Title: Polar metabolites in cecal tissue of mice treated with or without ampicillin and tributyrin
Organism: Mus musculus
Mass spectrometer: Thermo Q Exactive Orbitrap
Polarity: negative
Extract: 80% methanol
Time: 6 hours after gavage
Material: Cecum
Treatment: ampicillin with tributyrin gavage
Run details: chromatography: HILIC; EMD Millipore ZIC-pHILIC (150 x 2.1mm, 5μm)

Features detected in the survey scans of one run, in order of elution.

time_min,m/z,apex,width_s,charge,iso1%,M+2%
8.80,459.094,1.8e5,17,1,24,4
8.82,61.008,1.5e5,12,-,-,-
8.82,220.018,4.5e4,86,-,-,-
8.83,654.301,1.0e5,36,2,68,-
8.86,296.617,1.7e5,17,2,23,-
8.86,814.898,6.3e4,23,2,76,-
8.89,160.062,8.6e4,21,-,-,-
8.89,168.034,5.1e4,17,-,-,-
8.89,143.071,4.0e4,57,-,-,-
8.89,228.055,3.7e4,17,-,-,-
8.92,173.046,7.8e4,29,-,-,-
8.92,108.040,3.9e4,10,-,-,-
8.93,677.303,1.9e5,33,2,74,-
8.95,432.181,5.3e4,17,-,-,-
8.95,209.067,4.5e4,21,-,-,-
8.98,188.056,1.7e5,25,-,-,-
8.98,60.978,1.3e5,8,-,-,-
8.98,100.986,3.7e4,31,-,-,-
9.01,111.009,2.4e5,19,-,-,-
9.01,133.052,1.4e5,11,-,-,-
9.01,61.008,1.3e5,15,-,-,-
9.01,93.010,6.2e4,10,-,-,-
9.01,113.036,3.9e4,13,-,-,-
9.01,116.025,3.8e4,8,-,-,-
9.01,135.068,3.8e4,10,-,-,-
9.05,72.996,1.7e5,15,-,-,-
9.05,60.977,1.5e5,10,-,-,-
9.05,132.012,1.4e5,21,-,-,-
9.05,149.994,5.1e4,13,-,-,-
9.05,226.996,4.8e4,46,-,-,-
9.05,219.087,4.8e4,23,-,-,-
9.05,60.931,4.7e4,17,-,-,-
9.05,456.181,9.3e4,19,1,23,4
9.08,57.034,1.8e5,124,-,-,-
9.08,215.067,6.7e4,25,-,-,-
9.08,607.131,7.3e4,23,1,30,9
9.11,130.051,1.9e5,10,-,-,-
9.11,218.067,4.8e4,15,-,-,-
9.11,258.146,4.3e4,10,-,-,-
9.11,338.197,4.0e4,54,-,-,-
